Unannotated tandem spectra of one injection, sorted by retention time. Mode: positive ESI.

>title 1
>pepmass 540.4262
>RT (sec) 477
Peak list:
[102.094, 103]
[123.121, 89]
[283.266, 301]
[284.274, 51]
[340.320, 999]
[341.326, 187]
[366.344, 43]
[540.427, 213]

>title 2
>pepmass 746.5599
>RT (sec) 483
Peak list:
[89.062, 308]
[133.086, 999]
[175.102, 150]
[177.114, 538]
[221.137, 158]
[547.329, 321]
[746.563, 144]

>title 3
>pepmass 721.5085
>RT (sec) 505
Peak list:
[337.103, 56]
[721.506, 999]

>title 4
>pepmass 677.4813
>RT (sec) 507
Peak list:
[337.106, 275]
[338.104, 48]
[365.136, 687]
[366.141, 156]
[677.480, 999]

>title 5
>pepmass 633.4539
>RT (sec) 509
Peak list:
[365.104, 33]
[633.456, 999]

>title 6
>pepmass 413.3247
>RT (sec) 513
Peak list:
[217.101, 17]
[410.474, 130]
[411.477, 72]
[413.324, 999]

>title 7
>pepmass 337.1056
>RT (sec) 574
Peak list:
[238.883, 54]
[298.312, 814]
[299.320, 108]
[337.103, 999]

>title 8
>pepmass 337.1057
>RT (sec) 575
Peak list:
[228.900, 35]
[298.268, 39]
[298.311, 999]
[299.315, 135]
[337.107, 524]

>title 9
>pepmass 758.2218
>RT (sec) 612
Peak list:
[147.068, 102]
[149.046, 238]
[167.056, 285]
[221.086, 146]
[225.043, 274]
[239.095, 439]
[281.052, 232]
[299.062, 999]
[300.063, 263]
[301.065, 145]
[337.106, 186]
[341.021, 131]
[355.069, 389]
[356.071, 171]
[359.029, 459]
[360.028, 175]
[415.037, 340]
[416.039, 169]
[429.090, 290]
[430.091, 111]
[503.109, 302]
[504.109, 150]

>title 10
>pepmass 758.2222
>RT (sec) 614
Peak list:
[149.046, 229]
[167.055, 362]
[225.044, 312]
[239.096, 446]
[281.052, 166]
[299.062, 999]
[300.063, 310]
[301.060, 113]
[341.018, 123]
[344.978, 116]
[355.071, 331]
[356.072, 152]
[359.031, 564]
[360.030, 199]
[361.027, 143]
[415.037, 360]
[416.039, 136]
[429.089, 291]
[430.092, 117]
[503.112, 269]
[504.108, 161]
[756.493, 294]

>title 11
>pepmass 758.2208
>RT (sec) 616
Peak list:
[149.046, 252]
[167.057, 356]
[221.085, 120]
[225.044, 310]
[239.096, 486]
[281.051, 259]
[299.063, 999]
[300.065, 260]
[301.059, 169]
[344.979, 130]
[355.071, 401]
[359.029, 696]
[360.028, 163]
[361.024, 114]
[415.037, 394]
[416.039, 120]
[417.036, 123]
[429.090, 313]
[430.091, 132]
[503.108, 196]
[504.108, 160]
[756.490, 473]

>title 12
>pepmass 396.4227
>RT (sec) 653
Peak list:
[144.139, 130]
[396.422, 999]

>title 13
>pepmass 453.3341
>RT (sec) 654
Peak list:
[187.037, 999]
[188.042, 209]
[453.338, 275]

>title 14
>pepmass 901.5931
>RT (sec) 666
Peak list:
[87.046, 29]
[99.083, 21]
[229.143, 29]
[337.105, 68]
[365.109, 31]
[417.242, 23]
[418.253, 21]
[475.288, 51]
[533.332, 26]
[591.360, 24]
[649.409, 31]
[650.413, 24]
[707.465, 38]
[765.497, 40]
[824.540, 22]
[881.578, 32]
[899.112, 38]
[899.611, 31]
[901.599, 999]

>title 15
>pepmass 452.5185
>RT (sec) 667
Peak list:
[187.039, 337]
[452.521, 999]

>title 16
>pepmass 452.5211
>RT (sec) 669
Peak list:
[187.037, 364]
[318.792, 40]
[452.519, 999]

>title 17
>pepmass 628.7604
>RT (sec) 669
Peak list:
[190.901, 57]
[337.106, 73]
[365.108, 106]
[628.759, 999]

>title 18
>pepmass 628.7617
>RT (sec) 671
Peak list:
[337.103, 43]
[365.103, 68]
[389.251, 55]
[554.384, 51]
[626.397, 45]
[628.759, 999]

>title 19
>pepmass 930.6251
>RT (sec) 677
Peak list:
[87.043, 34]
[99.083, 32]
[175.133, 20]
[203.128, 22]
[229.144, 30]
[337.111, 36]
[359.206, 22]
[365.067, 18]
[365.106, 47]
[417.246, 29]
[475.289, 67]
[533.331, 50]
[591.368, 38]
[592.373, 28]
[649.413, 54]
[707.453, 47]
[765.504, 54]
[823.546, 28]
[928.132, 25]
[928.640, 41]
[930.616, 999]

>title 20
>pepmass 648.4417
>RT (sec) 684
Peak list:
[337.106, 999]
[338.109, 112]
[365.106, 34]
[389.254, 24]
[496.331, 23]
[645.537, 38]
[646.552, 31]
[648.442, 335]

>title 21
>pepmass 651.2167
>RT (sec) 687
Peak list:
[337.106, 999]
[338.110, 213]
[647.759, 130]
[648.102, 396]
[648.440, 424]
[648.774, 247]
[649.111, 138]
[649.443, 70]

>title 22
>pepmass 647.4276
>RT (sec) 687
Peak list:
[337.107, 999]
[338.109, 127]
[389.252, 41]
[591.369, 34]
[621.415, 31]
[633.098, 26]
[645.541, 157]
[647.423, 344]

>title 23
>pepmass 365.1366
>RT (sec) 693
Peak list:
[105.036, 67]
[185.043, 143]
[203.053, 339]
[204.059, 58]
[243.099, 53]
[365.137, 999]

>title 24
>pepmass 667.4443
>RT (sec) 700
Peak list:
[135.001, 39]
[157.124, 36]
[158.965, 60]
[186.126, 35]
[337.105, 49]
[365.103, 98]
[394.743, 51]
[438.291, 38]
[447.294, 51]
[452.289, 38]
[533.337, 45]
[568.366, 45]
[651.438, 35]
[652.102, 62]
[667.444, 999]

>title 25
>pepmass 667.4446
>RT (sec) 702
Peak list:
[134.996, 35]
[226.953, 45]
[337.109, 56]
[365.109, 99]
[475.299, 35]
[496.328, 45]
[533.333, 56]
[539.352, 33]
[563.378, 37]
[651.435, 47]
[665.555, 35]
[667.448, 999]

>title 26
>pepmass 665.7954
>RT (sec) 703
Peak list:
[132.990, 490]
[135.004, 441]
[365.106, 999]
[389.257, 292]
[409.268, 333]
[423.264, 299]
[429.276, 310]
[475.290, 580]
[651.426, 333]
[651.768, 677]

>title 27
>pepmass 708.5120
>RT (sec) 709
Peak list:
[135.002, 55]
[203.059, 61]
[337.109, 135]
[365.135, 437]
[366.140, 108]
[439.205, 113]
[495.189, 62]
[495.266, 641]
[496.271, 136]
[497.267, 76]
[551.329, 999]
[552.332, 387]
[607.389, 983]
[608.393, 474]
[609.396, 100]
[663.459, 719]
[664.457, 416]
[665.452, 97]
[705.802, 69]
[706.151, 57]
[708.509, 61]

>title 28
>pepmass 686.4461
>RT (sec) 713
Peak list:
[135.004, 45]
[337.112, 76]
[365.115, 39]
[417.243, 42]
[423.260, 43]
[481.303, 61]
[533.335, 42]
[626.405, 37]
[649.423, 37]
[670.788, 75]
[671.119, 43]
[671.457, 43]
[684.443, 38]
[686.450, 999]

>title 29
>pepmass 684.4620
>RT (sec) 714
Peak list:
[158.963, 563]
[200.123, 447]
[337.106, 761]
[365.107, 955]
[366.141, 999]
[367.141, 596]
[394.235, 425]
[452.291, 497]
[475.291, 502]
[481.306, 519]
[496.272, 441]
[533.333, 784]
[539.839, 546]
[649.412, 447]
[671.111, 546]

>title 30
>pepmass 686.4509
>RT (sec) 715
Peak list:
[87.045, 49]
[135.001, 41]
[337.101, 75]
[365.106, 62]
[394.245, 36]
[417.242, 83]
[452.792, 39]
[475.292, 84]
[510.300, 36]
[533.335, 44]
[589.359, 45]
[591.376, 53]
[649.417, 70]
[671.112, 50]
[671.457, 53]
[683.440, 63]
[684.441, 35]
[686.448, 999]

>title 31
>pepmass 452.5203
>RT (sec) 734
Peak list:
[187.037, 117]
[452.521, 999]

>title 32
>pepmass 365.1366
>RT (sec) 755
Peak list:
[158.967, 53]
[203.053, 288]
[365.136, 999]

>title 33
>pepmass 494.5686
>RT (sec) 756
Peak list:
[240.270, 25]
[242.281, 22]
[336.805, 28]
[436.490, 109]
[437.490, 37]
[491.307, 29]
[492.555, 41]
[494.565, 999]

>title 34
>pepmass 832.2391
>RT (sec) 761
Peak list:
[149.045, 113]
[167.055, 172]
[221.085, 102]
[225.043, 166]
[239.095, 433]
[240.097, 87]
[281.053, 146]
[285.010, 97]
[295.105, 66]
[299.061, 474]
[300.062, 136]
[301.060, 71]
[355.071, 999]
[356.072, 338]
[357.068, 194]
[359.029, 231]
[360.031, 95]
[415.035, 186]
[416.039, 109]
[429.089, 170]
[430.092, 63]
[503.108, 77]

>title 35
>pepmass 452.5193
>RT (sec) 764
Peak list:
[132.989, 44]
[135.005, 32]
[187.038, 126]
[452.522, 999]

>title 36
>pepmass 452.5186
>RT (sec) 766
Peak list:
[135.003, 38]
[187.035, 102]
[205.052, 29]
[452.520, 999]

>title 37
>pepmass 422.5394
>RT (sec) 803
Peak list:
[112.992, 124]
[131.002, 558]
[149.015, 999]
[167.020, 243]
[393.971, 198]
[413.981, 168]

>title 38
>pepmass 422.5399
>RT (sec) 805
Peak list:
[98.976, 242]
[112.994, 160]
[131.003, 999]
[149.014, 727]
[167.023, 272]
[180.989, 169]
[393.976, 147]
[413.975, 144]

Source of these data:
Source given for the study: food fermentation metagenome
Instrument: maXis
Preparation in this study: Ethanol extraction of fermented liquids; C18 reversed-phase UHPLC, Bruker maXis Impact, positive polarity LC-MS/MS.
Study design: Untargeted LC-MS/MS metabolomics of commercial and homemade fermented beverages and related liquid foods (beer, wine, kombucha, spirits, kefir and others) from the Global FoodOmics project. Samples differ by product type and there is no experimental intervention.
Sample: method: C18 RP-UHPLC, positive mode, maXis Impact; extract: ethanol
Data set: GFOP - Food - Plate3 fermentedLQ
Repository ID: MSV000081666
